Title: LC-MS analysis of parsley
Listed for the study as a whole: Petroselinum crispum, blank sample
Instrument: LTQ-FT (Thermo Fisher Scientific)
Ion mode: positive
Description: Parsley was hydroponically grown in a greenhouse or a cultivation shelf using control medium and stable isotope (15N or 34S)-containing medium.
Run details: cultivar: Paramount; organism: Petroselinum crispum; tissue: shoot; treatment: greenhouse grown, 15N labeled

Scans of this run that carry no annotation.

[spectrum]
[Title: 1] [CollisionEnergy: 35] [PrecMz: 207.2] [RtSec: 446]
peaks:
151.1 (1.00)
133.0 (0.49)
189.1 (0.42)
145.0 (0.31)
88.9 (0.23)
146.9 (0.08)
176.1 (0.06)
129.0 (0.06)
161.0 (0.04)

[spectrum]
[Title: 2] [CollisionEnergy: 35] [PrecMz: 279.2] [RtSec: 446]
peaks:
205.0 (1.00)
261.1 (0.40)
149.0 (0.34)
166.9 (0.13)
243.2 (0.08)
237.7 (0.08)
232.9 (0.07)
204.3 (0.07)
219.1 (0.06)
203.0 (0.04)
221.3 (0.04)
181.0 (0.04)
133.1 (0.04)

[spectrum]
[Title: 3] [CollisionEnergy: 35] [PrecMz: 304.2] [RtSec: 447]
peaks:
262.8 (1.00)
286.7 (0.78)
259.0 (0.21)
285.6 (0.18)
280.8 (0.14)
264.0 (0.13)
203.0 (0.07)
258.0 (0.06)
276.3 (0.05)

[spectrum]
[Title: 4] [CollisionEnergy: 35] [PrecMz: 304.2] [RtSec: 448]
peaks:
262.9 (1.00)
286.9 (0.73)
286.2 (0.70)
263.8 (0.30)
258.9 (0.27)
276.9 (0.22)
280.9 (0.18)
283.6 (0.14)
258.2 (0.13)
268.1 (0.11)
261.8 (0.08)
243.2 (0.08)
218.9 (0.08)
203.1 (0.07)
199.0 (0.05)
178.8 (0.05)
152.0 (0.04)

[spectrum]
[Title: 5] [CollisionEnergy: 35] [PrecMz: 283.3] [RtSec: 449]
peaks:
265.2 (1.00)
247.3 (0.40)
237.0 (0.38)
242.0 (0.16)
241.2 (0.15)
135.1 (0.15)
177.1 (0.15)
133.0 (0.13)
109.0 (0.11)
95.1 (0.10)
149.0 (0.10)
89.1 (0.09)
121.1 (0.09)
185.1 (0.09)
163.1 (0.08)
151.1 (0.08)
97.0 (0.06)
225.1 (0.06)
137.0 (0.05)
195.0 (0.05)
239.2 (0.05)
169.0 (0.04)
268.1 (0.04)

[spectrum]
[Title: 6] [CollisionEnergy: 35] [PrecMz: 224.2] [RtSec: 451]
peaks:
183.0 (1.00)
207.1 (0.60)
208.1 (0.11)
206.1 (0.07)
200.8 (0.05)
178.1 (0.04)

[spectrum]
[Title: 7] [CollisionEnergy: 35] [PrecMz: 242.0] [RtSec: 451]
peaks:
200.9 (1.00)
224.1 (0.32)
223.2 (0.27)
196.1 (0.23)
214.1 (0.13)
134.9 (0.12)
160.0 (0.12)
188.0 (0.12)
197.2 (0.09)
199.3 (0.08)
207.6 (0.07)
125.0 (0.06)
225.1 (0.06)
109.1 (0.06)
109.8 (0.05)
182.2 (0.05)
116.1 (0.05)
221.1 (0.05)
205.2 (0.05)
153.1 (0.04)

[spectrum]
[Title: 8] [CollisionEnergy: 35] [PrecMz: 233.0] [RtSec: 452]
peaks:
191.8 (1.00)
209.8 (0.13)
217.9 (0.13)
215.1 (0.06)

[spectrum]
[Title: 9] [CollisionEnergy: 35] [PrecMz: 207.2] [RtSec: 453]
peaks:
151.1 (1.00)
189.0 (0.49)
133.0 (0.44)
145.1 (0.31)
88.9 (0.24)
161.0 (0.06)
129.0 (0.06)
146.9 (0.06)

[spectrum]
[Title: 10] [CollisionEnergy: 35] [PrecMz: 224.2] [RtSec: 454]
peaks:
182.9 (1.00)
207.1 (0.64)
206.2 (0.10)
208.1 (0.10)
200.8 (0.07)
178.0 (0.07)

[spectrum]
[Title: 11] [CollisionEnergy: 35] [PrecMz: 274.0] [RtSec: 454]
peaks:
232.8 (1.00)
256.2 (0.87)
246.1 (0.65)
255.3 (0.62)
243.0 (0.59)
228.3 (0.56)
147.0 (0.43)
265.1 (0.37)
185.2 (0.36)
135.0 (0.35)
229.4 (0.30)
257.3 (0.28)
189.0 (0.27)
215.0 (0.25)
244.9 (0.23)
190.1 (0.22)
162.8 (0.21)
243.9 (0.20)
109.8 (0.20)
175.0 (0.19)
164.4 (0.18)
184.1 (0.18)
80.8 (0.17)
258.1 (0.17)
204.1 (0.16)
207.2 (0.15)
176.3 (0.15)
150.7 (0.14)

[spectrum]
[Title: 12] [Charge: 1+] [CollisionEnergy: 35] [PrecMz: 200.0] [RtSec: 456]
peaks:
158.9 (1.00)

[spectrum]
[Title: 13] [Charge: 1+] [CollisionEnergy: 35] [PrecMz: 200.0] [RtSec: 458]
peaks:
158.9 (1.00)

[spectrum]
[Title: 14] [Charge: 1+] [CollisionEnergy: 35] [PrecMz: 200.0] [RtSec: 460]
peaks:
158.9 (1.00)

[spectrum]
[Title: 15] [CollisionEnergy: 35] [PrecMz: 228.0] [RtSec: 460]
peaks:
186.9 (1.00)
210.1 (0.05)
209.1 (0.04)

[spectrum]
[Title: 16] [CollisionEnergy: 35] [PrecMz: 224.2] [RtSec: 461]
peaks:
182.8 (1.00)
207.1 (0.65)
206.2 (0.10)
208.1 (0.08)
200.8 (0.07)
178.1 (0.05)
165.0 (0.05)

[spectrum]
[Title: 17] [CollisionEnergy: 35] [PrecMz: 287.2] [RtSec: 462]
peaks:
203.1 (1.00)
269.2 (0.72)
268.4 (0.60)
174.9 (0.37)
241.2 (0.24)
243.1 (0.21)
223.0 (0.21)
259.2 (0.20)
246.0 (0.20)
225.0 (0.19)
125.0 (0.17)
272.0 (0.14)
189.0 (0.13)
242.3 (0.11)
251.2 (0.10)
202.4 (0.09)
245.0 (0.09)
207.1 (0.09)
287.4 (0.08)
201.1 (0.08)
193.2 (0.08)
213.1 (0.08)
198.9 (0.07)
110.9 (0.07)
137.1 (0.07)
255.1 (0.06)
159.1 (0.06)
149.2 (0.06)

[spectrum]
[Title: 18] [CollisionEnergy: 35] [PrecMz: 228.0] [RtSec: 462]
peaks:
186.8 (1.00)
209.3 (0.04)

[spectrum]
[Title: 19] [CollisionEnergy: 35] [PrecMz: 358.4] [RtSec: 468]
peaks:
340.4 (1.00)
341.5 (0.06)

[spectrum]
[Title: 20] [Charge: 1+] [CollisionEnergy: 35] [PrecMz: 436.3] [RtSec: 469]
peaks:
391.0 (1.00)

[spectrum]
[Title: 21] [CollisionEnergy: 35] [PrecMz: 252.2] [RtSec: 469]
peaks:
207.1 (1.00)
234.1 (0.22)
210.9 (0.21)
151.0 (0.10)
206.4 (0.09)
238.1 (0.05)
235.2 (0.05)
216.5 (0.05)
196.1 (0.04)

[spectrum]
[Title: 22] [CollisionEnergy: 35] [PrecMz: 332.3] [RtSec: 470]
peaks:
314.2 (1.00)
313.3 (0.89)
290.9 (0.60)
286.3 (0.29)
315.1 (0.28)
287.2 (0.24)
301.7 (0.21)
106.8 (0.16)
296.1 (0.16)
244.9 (0.12)
197.4 (0.11)
255.3 (0.10)
221.8 (0.10)
273.0 (0.09)
268.5 (0.08)
292.0 (0.08)
211.3 (0.07)
311.5 (0.07)
254.1 (0.07)
203.1 (0.07)
180.1 (0.06)
256.0 (0.06)
252.0 (0.06)
205.2 (0.06)
251.3 (0.05)
227.2 (0.05)
228.9 (0.04)
102.0 (0.04)

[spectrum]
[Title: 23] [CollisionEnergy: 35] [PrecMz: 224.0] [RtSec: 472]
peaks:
182.9 (1.00)
207.0 (0.38)
208.1 (0.18)
206.1 (0.09)
200.8 (0.07)
153.1 (0.06)
178.1 (0.05)

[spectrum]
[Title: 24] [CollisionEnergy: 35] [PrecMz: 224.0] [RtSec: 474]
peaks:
182.8 (1.00)
207.1 (0.30)
208.1 (0.10)
153.1 (0.09)
206.1 (0.07)
200.8 (0.05)
178.1 (0.05)
205.1 (0.04)

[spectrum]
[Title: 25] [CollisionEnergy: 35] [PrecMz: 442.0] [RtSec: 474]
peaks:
401.1 (1.00)
324.1 (0.99)
367.8 (0.89)
423.8 (0.85)
364.5 (0.54)
134.0 (0.52)
349.9 (0.47)
262.8 (0.41)
301.6 (0.36)
225.0 (0.35)
362.0 (0.33)
342.7 (0.30)
307.4 (0.28)
274.4 (0.28)
434.8 (0.27)
300.6 (0.24)
338.3 (0.22)
411.0 (0.20)
303.1 (0.20)
370.5 (0.18)
396.0 (0.17)

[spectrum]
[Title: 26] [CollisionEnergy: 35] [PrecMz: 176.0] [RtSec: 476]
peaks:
134.9 (1.00)
158.0 (0.55)
147.9 (0.34)
130.0 (0.31)
133.9 (0.11)
166.8 (0.09)
160.9 (0.09)
136.9 (0.08)
160.1 (0.07)
152.8 (0.07)
159.0 (0.07)
120.0 (0.06)
148.9 (0.05)

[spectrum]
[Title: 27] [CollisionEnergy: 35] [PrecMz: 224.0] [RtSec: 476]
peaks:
183.0 (1.00)
207.1 (0.38)
208.1 (0.12)
178.0 (0.08)
206.1 (0.05)
200.7 (0.05)

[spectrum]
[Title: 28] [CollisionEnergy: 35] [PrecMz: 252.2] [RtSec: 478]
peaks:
207.1 (1.00)
234.1 (0.19)
211.0 (0.13)
151.1 (0.10)

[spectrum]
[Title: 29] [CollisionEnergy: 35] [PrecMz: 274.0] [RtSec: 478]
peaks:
256.1 (1.00)
227.9 (0.71)
255.3 (0.62)
246.2 (0.45)
232.9 (0.43)
203.0 (0.39)
149.1 (0.36)
230.8 (0.35)
226.0 (0.23)
199.2 (0.23)
256.9 (0.21)
134.9 (0.19)
252.9 (0.19)
189.1 (0.19)
176.0 (0.15)
178.1 (0.15)
173.0 (0.14)
243.9 (0.13)
218.5 (0.13)
129.8 (0.12)
163.1 (0.12)
250.3 (0.12)
137.2 (0.11)
164.1 (0.10)
215.2 (0.10)
174.1 (0.09)
141.3 (0.09)
238.0 (0.08)

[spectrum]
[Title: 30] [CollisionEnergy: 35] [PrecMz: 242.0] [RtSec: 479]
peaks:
200.9 (1.00)
224.1 (0.84)
196.1 (0.62)
225.3 (0.28)
206.0 (0.21)
213.1 (0.14)
120.9 (0.12)
223.1 (0.11)
187.3 (0.11)
135.1 (0.09)
122.9 (0.09)
227.1 (0.08)
195.2 (0.08)
182.8 (0.07)
132.2 (0.06)
188.0 (0.05)
199.9 (0.05)
206.9 (0.05)
155.1 (0.04)
166.0 (0.04)

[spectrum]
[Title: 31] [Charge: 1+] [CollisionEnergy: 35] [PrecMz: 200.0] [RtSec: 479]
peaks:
159.9 (1.00)
183.0 (0.21)
155.0 (0.13)
129.0 (0.08)
158.9 (0.05)

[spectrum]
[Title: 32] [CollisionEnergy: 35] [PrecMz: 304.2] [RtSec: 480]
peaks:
286.9 (1.00)
263.0 (0.95)
286.1 (0.58)
258.9 (0.31)
264.0 (0.24)
280.5 (0.19)
245.1 (0.09)
262.2 (0.08)
199.0 (0.08)
261.1 (0.08)
269.2 (0.07)
241.1 (0.06)
88.0 (0.05)
230.0 (0.04)
224.9 (0.04)

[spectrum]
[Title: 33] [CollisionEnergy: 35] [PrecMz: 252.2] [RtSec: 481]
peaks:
207.2 (1.00)
210.9 (0.22)
234.1 (0.18)
206.6 (0.14)
151.1 (0.09)
235.2 (0.06)
117.0 (0.05)
210.3 (0.05)

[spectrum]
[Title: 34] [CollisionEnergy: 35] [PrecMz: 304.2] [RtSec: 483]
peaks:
263.0 (1.00)
286.3 (0.99)
286.9 (0.74)
263.8 (0.31)
280.8 (0.21)
259.0 (0.21)
261.9 (0.11)
222.9 (0.10)
166.2 (0.09)
260.2 (0.09)
198.9 (0.07)
274.8 (0.07)
276.7 (0.07)
289.1 (0.06)
233.4 (0.06)
244.4 (0.05)
157.9 (0.04)
217.2 (0.04)
163.3 (0.04)

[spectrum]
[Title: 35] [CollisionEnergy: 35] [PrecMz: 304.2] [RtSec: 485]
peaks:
287.0 (1.00)
286.3 (0.94)
263.0 (0.63)
258.8 (0.17)
263.8 (0.17)
280.7 (0.13)
203.0 (0.10)
199.1 (0.10)
295.3 (0.07)
241.0 (0.07)
259.8 (0.06)
245.1 (0.05)
289.2 (0.05)
152.1 (0.05)
274.3 (0.04)

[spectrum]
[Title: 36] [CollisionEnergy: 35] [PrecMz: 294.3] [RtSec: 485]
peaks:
249.1 (1.00)
276.1 (0.04)
252.8 (0.04)

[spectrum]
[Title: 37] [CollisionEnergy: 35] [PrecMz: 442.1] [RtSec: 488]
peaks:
423.2 (1.00)
396.3 (0.75)
352.9 (0.64)
267.4 (0.55)
400.8 (0.53)
318.9 (0.33)
283.2 (0.31)
401.5 (0.30)
397.3 (0.26)
315.5 (0.25)
426.5 (0.22)
368.0 (0.21)
414.6 (0.19)
177.1 (0.16)
407.2 (0.16)
410.0 (0.16)
297.3 (0.12)

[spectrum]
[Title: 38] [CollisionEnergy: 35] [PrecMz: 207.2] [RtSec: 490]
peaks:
151.0 (1.00)
133.0 (0.50)
189.1 (0.38)
145.0 (0.35)
89.0 (0.23)
146.9 (0.08)
128.9 (0.07)
179.0 (0.04)
163.2 (0.04)
122.8 (0.04)

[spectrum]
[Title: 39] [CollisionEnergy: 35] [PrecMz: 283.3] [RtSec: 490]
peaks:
265.1 (1.00)
247.3 (0.29)
236.9 (0.20)
94.9 (0.20)
135.1 (0.16)
133.0 (0.15)
177.3 (0.14)
120.9 (0.13)
241.2 (0.11)
213.1 (0.11)
109.1 (0.10)
137.1 (0.09)
267.0 (0.09)
242.1 (0.08)
107.1 (0.08)
268.0 (0.08)
123.1 (0.08)
149.1 (0.07)
89.0 (0.07)
171.0 (0.06)
255.0 (0.06)
221.2 (0.06)
151.1 (0.05)
82.9 (0.05)
185.0 (0.04)
225.1 (0.04)
97.1 (0.04)

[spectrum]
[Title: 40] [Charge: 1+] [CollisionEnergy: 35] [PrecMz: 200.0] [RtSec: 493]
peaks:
158.9 (1.00)

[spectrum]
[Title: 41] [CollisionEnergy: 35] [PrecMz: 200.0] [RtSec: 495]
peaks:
158.9 (1.00)

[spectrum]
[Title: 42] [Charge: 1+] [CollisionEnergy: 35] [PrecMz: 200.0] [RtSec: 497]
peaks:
158.9 (1.00)

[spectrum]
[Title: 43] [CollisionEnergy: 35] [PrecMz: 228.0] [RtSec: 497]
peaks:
186.9 (1.00)
210.1 (0.05)

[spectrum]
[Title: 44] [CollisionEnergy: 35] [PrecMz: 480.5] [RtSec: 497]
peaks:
463.2 (1.00)
421.3 (0.98)
430.0 (0.69)
438.6 (0.68)
441.0 (0.58)
394.1 (0.57)
439.3 (0.50)
395.1 (0.33)
379.0 (0.30)
228.5 (0.30)
259.1 (0.30)
376.3 (0.28)
460.7 (0.28)
445.2 (0.28)
401.0 (0.20)

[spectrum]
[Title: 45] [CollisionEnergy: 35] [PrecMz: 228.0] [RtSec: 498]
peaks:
186.9 (1.00)
209.2 (0.05)

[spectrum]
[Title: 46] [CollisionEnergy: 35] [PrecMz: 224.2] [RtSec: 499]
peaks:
182.9 (1.00)
207.1 (0.62)
208.0 (0.09)
206.1 (0.09)
164.8 (0.07)
178.0 (0.06)
200.9 (0.06)

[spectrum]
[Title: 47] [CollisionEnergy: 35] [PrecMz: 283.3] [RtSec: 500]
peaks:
265.2 (1.00)
237.1 (0.35)
247.2 (0.29)
242.0 (0.28)
241.1 (0.22)
95.0 (0.22)
133.0 (0.21)
177.0 (0.17)
149.0 (0.12)
121.1 (0.11)
88.9 (0.11)
135.0 (0.09)
123.0 (0.09)
151.2 (0.09)
255.1 (0.07)
109.0 (0.07)
267.1 (0.06)
81.0 (0.05)
223.0 (0.05)
195.2 (0.05)
93.0 (0.04)
171.0 (0.04)

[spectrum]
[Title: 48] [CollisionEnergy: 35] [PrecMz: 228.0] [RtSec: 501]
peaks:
186.9 (1.00)

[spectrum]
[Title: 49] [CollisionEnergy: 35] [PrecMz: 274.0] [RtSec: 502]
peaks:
256.1 (1.00)
255.0 (0.82)
246.0 (0.66)
232.6 (0.57)
231.2 (0.43)
163.1 (0.39)
227.5 (0.39)
149.2 (0.36)
130.0 (0.35)
217.5 (0.32)
177.2 (0.26)
202.5 (0.25)
215.3 (0.24)
161.3 (0.24)
175.3 (0.21)
112.0 (0.18)
176.1 (0.17)
203.1 (0.17)
233.3 (0.16)
261.9 (0.16)
171.2 (0.16)
189.8 (0.15)
203.9 (0.15)
91.0 (0.13)
241.1 (0.13)
185.4 (0.13)
135.1 (0.12)
173.2 (0.12)

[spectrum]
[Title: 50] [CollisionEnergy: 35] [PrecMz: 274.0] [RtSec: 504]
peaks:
256.4 (1.00)
233.0 (0.61)
230.1 (0.42)
255.4 (0.32)
149.1 (0.30)
218.2 (0.27)
203.2 (0.27)
121.2 (0.23)
250.7 (0.23)
228.3 (0.20)
245.6 (0.18)
227.0 (0.17)
163.2 (0.16)
238.0 (0.15)
246.2 (0.15)
140.9 (0.15)
217.1 (0.15)
196.2 (0.14)
123.0 (0.13)
160.9 (0.12)
214.9 (0.11)
94.9 (0.10)
212.1 (0.09)
109.1 (0.09)
113.8 (0.09)
192.2 (0.08)
141.9 (0.08)
176.9 (0.08)

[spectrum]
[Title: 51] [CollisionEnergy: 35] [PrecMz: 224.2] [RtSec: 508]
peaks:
183.0 (1.00)
207.1 (0.88)
208.1 (0.18)
182.4 (0.10)
196.1 (0.07)
178.0 (0.07)
206.0 (0.06)
164.9 (0.05)
